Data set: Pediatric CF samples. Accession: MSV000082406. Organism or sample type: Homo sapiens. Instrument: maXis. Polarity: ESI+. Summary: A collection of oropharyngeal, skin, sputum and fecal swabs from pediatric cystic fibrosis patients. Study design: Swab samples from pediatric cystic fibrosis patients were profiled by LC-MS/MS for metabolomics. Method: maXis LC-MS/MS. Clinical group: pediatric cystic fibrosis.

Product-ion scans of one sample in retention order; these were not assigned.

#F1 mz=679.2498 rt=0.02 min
peak_mz	norm. int.
337.1031	58
338.1056	12
365.1339	100
366.1370	28

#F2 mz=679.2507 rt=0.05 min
peak_mz	norm. int.
243.0978	4
337.1029	44
338.1054	10
365.1344	100
366.1373	25
367.1362	5

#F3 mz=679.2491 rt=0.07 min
peak_mz	norm. int.
337.1035	38
338.1084	5
365.1361	100
366.1357	20

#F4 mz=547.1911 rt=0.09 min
peak_mz	norm. int.
233.0778	11
234.0748	3
337.1027	100
338.1024	21

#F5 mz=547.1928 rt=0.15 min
peak_mz	norm. int.
233.0748	14
234.0797	5
337.1017	100
338.1061	23

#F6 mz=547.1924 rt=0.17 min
peak_mz	norm. int.
233.0763	10
337.1015	100
338.1063	22
339.1079	4

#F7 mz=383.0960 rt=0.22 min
peak_mz	norm. int.
105.0291	59
106.0319	6
145.0100	3
149.0559	100
150.0589	8
181.0303	6
199.0423	36
200.0419	3
207.0462	8
225.0593	16
226.0585	6
227.0528	3
333.2473	7
355.1013	9

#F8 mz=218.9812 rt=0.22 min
peak_mz	norm. int.
98.9740	13
108.9597	17
109.9575	9
110.9569	19
126.9703	21
127.9698	9
134.9944	11
144.9792	25
146.9773	13
153.0047	52
154.0086	14
162.9901	100
163.9914	34
164.9878	25
181.0016	26
190.9846	12
191.9883	9
218.9808	7

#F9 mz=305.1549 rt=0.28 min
peak_mz	norm. int.
81.0308	6
97.0146	7
127.0361	12
131.0126	6
137.0264	6
149.0100	6
149.0263	10
161.0232	8
165.0013	10
169.0606	6
178.9709	6
183.0090	6
188.0730	6
193.0021	8
198.0222	6
199.0444	6
215.0592	7
305.1561	100

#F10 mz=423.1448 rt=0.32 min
peak_mz	norm. int.
105.0302	6
123.0426	6
139.0345	34
158.9966	5
165.0518	6
174.9885	8
175.0412	11
192.9983	11
201.0221	10
207.0622	6
215.0251	7
217.0479	12
219.0324	17
261.0369	8
303.0976	6
363.1243	8
391.1900	10
423.1465	100

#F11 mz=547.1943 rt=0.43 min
peak_mz	norm. int.
233.0768	18
337.1028	100
338.1073	21
339.1071	4

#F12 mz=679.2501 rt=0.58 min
peak_mz	norm. int.
337.1015	53
338.1076	7
365.1343	100
366.1385	19

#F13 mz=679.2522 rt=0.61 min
peak_mz	norm. int.
337.1024	60
338.1053	12
365.1346	100
366.1379	28
367.1405	5

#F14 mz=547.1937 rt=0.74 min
peak_mz	norm. int.
233.0739	25
337.1020	100
338.1047	20
339.1036	5

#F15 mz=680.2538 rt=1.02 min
peak_mz	norm. int.
337.1020	49
338.1044	8
365.1341	100
366.1372	22
367.1404	5

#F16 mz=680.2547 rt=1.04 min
peak_mz	norm. int.
337.1026	51
338.1037	12
365.1337	100
366.1357	19

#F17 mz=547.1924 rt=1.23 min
peak_mz	norm. int.
233.0753	12
337.1032	100
338.1064	23

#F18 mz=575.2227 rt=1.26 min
peak_mz	norm. int.
139.0767	6
244.0978	7
261.1029	42
269.0807	6
271.1277	5
334.2583	6
337.1010	100
337.1404	9
338.1097	19
357.2180	5
365.1339	80
366.1394	26
367.1387	11
373.0710	5
394.9316	5
409.1505	5
467.5377	5
503.0249	7

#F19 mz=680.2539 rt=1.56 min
peak_mz	norm. int.
337.1035	50
338.1044	10
365.1340	100
366.1383	17

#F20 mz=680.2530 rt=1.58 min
peak_mz	norm. int.
337.1022	53
338.1050	9
339.1078	5
365.1342	100
366.1375	22
367.1444	4

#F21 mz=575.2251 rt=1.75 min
peak_mz	norm. int.
137.9790	7
163.0634	5
183.0482	9
233.0749	7
261.1082	33
263.1144	4
268.0659	6
294.8978	5
301.0136	7
337.1036	60
338.1095	12
365.1323	100
366.1362	15
367.0021	5
367.1316	5
380.0568	6
435.0903	4
497.9317	4

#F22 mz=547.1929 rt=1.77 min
peak_mz	norm. int.
233.0726	11
337.1035	100
338.1027	16

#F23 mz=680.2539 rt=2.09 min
peak_mz	norm. int.
337.1029	48
338.1058	14
365.1351	100
366.1361	20

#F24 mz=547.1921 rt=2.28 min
peak_mz	norm. int.
233.0745	12
337.1016	100
337.1988	3
338.1068	20
339.1082	4

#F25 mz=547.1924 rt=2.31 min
peak_mz	norm. int.
182.0811	4
233.0741	16
337.1027	100
338.0718	4
338.1041	16
339.1131	6
394.7646	3
398.1136	3
507.4928	4

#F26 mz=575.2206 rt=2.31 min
peak_mz	norm. int.
129.0473	8
183.0912	8
233.0747	7
250.9244	7
261.1075	17
262.1057	20
263.1626	8
285.0255	11
300.9875	7
337.1004	57
338.1106	7
365.0834	6
365.1344	100
366.1378	28
392.0531	8
474.9930	6
531.0668	6
538.2169	8

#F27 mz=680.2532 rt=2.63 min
peak_mz	norm. int.
337.1023	43
338.1088	8
365.1341	100
366.1360	21

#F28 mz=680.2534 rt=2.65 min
peak_mz	norm. int.
337.1024	53
338.1057	8
365.1337	100
366.1378	22

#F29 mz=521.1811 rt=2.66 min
peak_mz	norm. int.
163.0640	8
218.0834	9
233.0771	9
237.0613	9
301.0769	22
304.1081	9
321.0952	18
322.1211	8
330.1069	18
337.1042	29
338.1037	14
359.1657	10
365.1336	100
406.0462	9
419.0780	9
431.1464	17
440.1485	9
521.1750	65

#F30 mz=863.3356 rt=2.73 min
peak_mz	norm. int.
139.0358	7
143.0639	10
144.0643	7
167.0664	7
221.1066	10
243.0798	7
337.1045	7
384.1443	6
432.6606	7
440.1496	8
516.1339	7
545.6531	6
621.0557	9
625.6208	6
757.2756	9
764.2833	6
783.0766	6
863.3341	100

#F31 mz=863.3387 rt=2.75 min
peak_mz	norm. int.
117.0497	6
205.0956	5
227.0817	6
279.1493	9
291.0699	6
337.1064	5
398.1614	9
441.1981	6
481.0430	6
500.1147	9
553.1646	6
572.1175	5
622.1522	7
633.1623	6
668.2598	10
688.2257	8
714.2013	5
863.3465	100

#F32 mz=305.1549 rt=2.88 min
peak_mz	norm. int.
92.0433	5
122.0308	8
122.0935	5
126.0442	6
135.0444	6
137.0547	14
137.0761	6
138.0490	6
147.0793	6
153.0683	7
154.9763	5
163.0560	6
199.0763	5
213.0399	6
223.0917	6
239.0624	8
241.0093	5
305.1526	100

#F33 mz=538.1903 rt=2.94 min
peak_mz	norm. int.
151.0360	30
152.0417	6
163.0517	6
165.0517	13
181.0469	5
185.0797	5
221.0713	5
223.0961	8
225.1074	8
239.1223	5
265.1089	5
285.0706	6
291.0795	10
303.0848	100
304.0835	20
333.0208	5
337.1015	92
338.1092	16

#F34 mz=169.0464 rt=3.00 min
peak_mz	norm. int.
74.9317	4
77.0308	5
80.0073	5
85.0232	7
91.0457	5
96.0145	4
98.0291	6
108.0220	7
111.0037	100
111.0502	7
112.0062	13
121.0589	4
124.0210	5
126.0276	21
135.0849	6
153.0149	6

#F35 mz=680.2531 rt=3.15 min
peak_mz	norm. int.
337.1016	50
338.1057	11
365.1344	100
366.1362	24
367.1425	3

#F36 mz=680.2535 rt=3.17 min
peak_mz	norm. int.
337.1020	51
338.1057	10
365.1334	100
366.1354	20
367.1412	3

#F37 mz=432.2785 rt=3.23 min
peak_mz	norm. int.
89.0559	100
105.0647	8
123.0404	18
133.0826	74
151.0371	9
172.0797	9
181.0438	8
183.1008	9
197.0512	8
200.0861	9
212.0623	8
221.1321	9
233.0685	11
235.0731	9
239.0693	11
251.1182	12
265.1394	12
306.0707	9

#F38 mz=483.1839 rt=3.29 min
peak_mz	norm. int.
283.1548	6
481.2592	100
483.1785	12

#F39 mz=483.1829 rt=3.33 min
peak_mz	norm. int.
481.2601	100
483.1811	20

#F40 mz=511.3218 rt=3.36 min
peak_mz	norm. int.
96.0503	4
137.0564	5
147.0510	4
207.0953	6
215.0629	4
223.0515	5
249.1168	4
265.1391	8
267.0932	5
267.1548	100
268.1573	10
270.0940	4
281.1329	5
283.1552	4
337.1014	6
353.6726	4
479.2464	29
480.2594	7

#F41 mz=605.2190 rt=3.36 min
peak_mz	norm. int.
207.0953	10
209.1135	14
265.1385	28
289.1136	10
291.1266	19
292.1180	14
293.1339	15
295.1513	16
303.9968	9
305.0941	11
337.1049	29
338.1011	15
365.1354	100
366.1419	14
399.1155	9
590.2416	9
603.2047	15
605.2230	90

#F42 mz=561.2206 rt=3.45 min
peak_mz	norm. int.
213.0393	19
214.0413	5
231.0518	46
232.0543	4
249.0622	100
249.1092	5
250.0659	11
267.0731	5
337.1027	11
387.1314	88
388.1349	16
389.1332	5
405.1406	9

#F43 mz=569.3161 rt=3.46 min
peak_mz	norm. int.
149.0581	2
181.0480	5
189.0864	3
201.0829	3
219.0547	7
219.0983	24
221.1050	2
249.0601	3
249.1096	8
267.1563	5
295.0650	2
320.1000	2
321.1301	2
323.1449	6
325.1967	4
337.1020	6
338.1003	2
569.3124	100

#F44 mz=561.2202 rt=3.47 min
peak_mz	norm. int.
133.0826	4
149.0541	4
181.0442	10
213.0401	19
231.0509	42
232.0484	3
249.0616	100
249.1079	7
250.0681	10
251.0631	3
321.1315	4
325.0882	5
337.1024	30
338.1059	3
387.1306	86
388.1355	9
403.1094	5
405.1398	5

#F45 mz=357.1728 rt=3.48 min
peak_mz	norm. int.
105.0286	59
149.0912	10
159.0428	15
163.0717	57
171.0524	10
179.0513	26
181.0496	31
183.0938	13
197.0671	51
199.0594	38
215.0732	100
216.0769	12
217.0720	63
219.1037	10
233.0866	55
234.0843	25
235.0824	95
339.1831	11

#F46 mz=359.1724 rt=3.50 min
peak_mz	norm. int.
78.0419	4
82.9720	4
105.0290	100
106.0329	4
150.0307	5
163.0726	32
164.0702	4
172.0757	4
181.0467	14
187.0530	5
207.1315	4
211.0729	6
215.0245	4
215.0577	5
217.0712	5
223.0687	4
233.0684	10
235.0817	6

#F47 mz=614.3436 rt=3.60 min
peak_mz	norm. int.
125.0934	10
167.0683	8
181.0458	100
182.0520	15
231.0554	7
250.1503	7
267.1529	44
268.1633	8
313.0931	11
337.1061	9
346.1072	8
355.1212	7
365.1353	8
367.1563	9
367.2076	10
369.2236	18
417.1522	13
614.3417	33

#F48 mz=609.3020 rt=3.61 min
peak_mz	norm. int.
267.1547	100
268.1574	12
293.1343	4
337.1082	3
365.1365	22
367.2094	3

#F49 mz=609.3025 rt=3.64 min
peak_mz	norm. int.
160.0404	4
181.0419	4
265.1396	4
267.1535	100
268.1577	12
293.1290	7
295.1508	3
337.1044	15
338.1134	3
365.1355	33
366.1409	5
367.1729	3

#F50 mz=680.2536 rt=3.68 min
peak_mz	norm. int.
137.0558	3
181.0457	9
337.1014	48
338.1063	5
365.1339	100
365.1920	3
366.1385	21
367.1404	4
367.1710	5

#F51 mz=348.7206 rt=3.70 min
peak_mz	norm. int.
102.0627	54
138.0641	64
160.0399	81
181.0423	65
192.0601	69
196.0952	61
203.0940	52
207.1009	48
211.0709	76
215.0155	50
225.0972	60
231.1048	81
233.0019	50
251.0974	62
261.1151	57
286.0652	61
293.1319	69
293.1747	100

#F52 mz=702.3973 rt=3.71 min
peak_mz	norm. int.
134.0855	7
163.0715	42
189.0905	7
272.1031	8
282.0559	7
285.1075	9
325.1971	11
337.1071	8
343.0274	7
359.1437	7
365.1328	19
393.1981	8
447.1610	7
465.1775	7
468.0280	7
579.1454	8
700.3139	9
702.3982	100

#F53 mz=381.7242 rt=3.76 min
peak_mz	norm. int.
82.0659	48
89.0533	59
103.0468	43
133.0792	51
135.1165	43
177.1075	45
196.0799	60
204.0916	44
239.0864	55
240.0792	100
251.0851	56
263.0793	52
268.0875	54
285.1141	46
359.6704	42
365.1488	50
365.1986	46
379.1632	67

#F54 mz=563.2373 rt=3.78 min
peak_mz	norm. int.
227.0554	8
245.0677	21
247.0872	5
263.0797	29
265.1396	7
285.1165	9
301.0938	61
302.0990	8
305.1289	5
307.1502	14
319.1039	100
320.1067	18
321.1255	6
323.1876	7
337.1032	19
338.1074	8
365.1320	5
563.2419	10

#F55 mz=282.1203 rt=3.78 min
peak_mz	norm. int.
81.0656	13
97.0970	61
98.1016	13
107.0802	20
125.0928	94
137.0964	19
143.0979	12
171.1032	13
189.1089	68
209.0434	13
227.0554	36
227.1250	100
228.1257	25
229.0891	36
245.0633	52
245.1364	73
246.1341	20
263.0775	49

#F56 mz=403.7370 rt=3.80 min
peak_mz	norm. int.
89.0542	78
133.0806	100
141.0876	44
167.0685	75
177.1096	70
221.1364	36
247.0888	74
293.0775	40
308.0963	43
315.0846	69
316.0887	42
323.1219	49
330.1075	75
331.1131	47
351.1148	38
352.1222	53
368.1241	45
384.1499	46

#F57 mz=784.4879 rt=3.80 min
peak_mz	norm. int.
87.0407	8
89.0548	22
131.0668	16
133.0829	100
175.0917	17
177.1104	75
221.1395	8
222.1378	8
285.1349	8
309.1845	20
354.2163	10
411.0279	8
509.1328	7
529.3238	15
693.8849	7
767.4550	36
768.4717	16
784.4932	67

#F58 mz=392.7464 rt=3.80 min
peak_mz	norm. int.
89.0567	98
111.0715	53
123.0386	48
133.0843	72
137.0534	53
139.0753	47
155.0649	76
163.0749	48
167.0656	82
177.1085	100
181.0451	71
192.0663	38
211.0580	40
237.0842	45
303.1042	59
315.0922	40
391.1680	41
391.1913	45

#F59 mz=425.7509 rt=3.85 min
peak_mz	norm. int.
89.0547	46
133.0822	100
177.1066	71
180.0977	21
180.9860	21
181.0837	16
208.0922	21
221.1330	18
223.1271	17
225.1449	29
229.0663	20
239.1471	20
283.1706	19
284.1363	24
303.1672	20
305.1463	23
423.2181	24
424.2008	25

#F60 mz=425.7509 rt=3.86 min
peak_mz	norm. int.
87.0416	37
89.0541	27
121.0941	26
133.0816	100
134.0869	28
163.0783	22
177.1055	47
180.1003	47
180.9862	84
181.9897	25
198.9973	40
218.0931	25
221.1310	23
225.1432	27
283.1698	30
323.1136	21
423.1995	45
423.2436	26
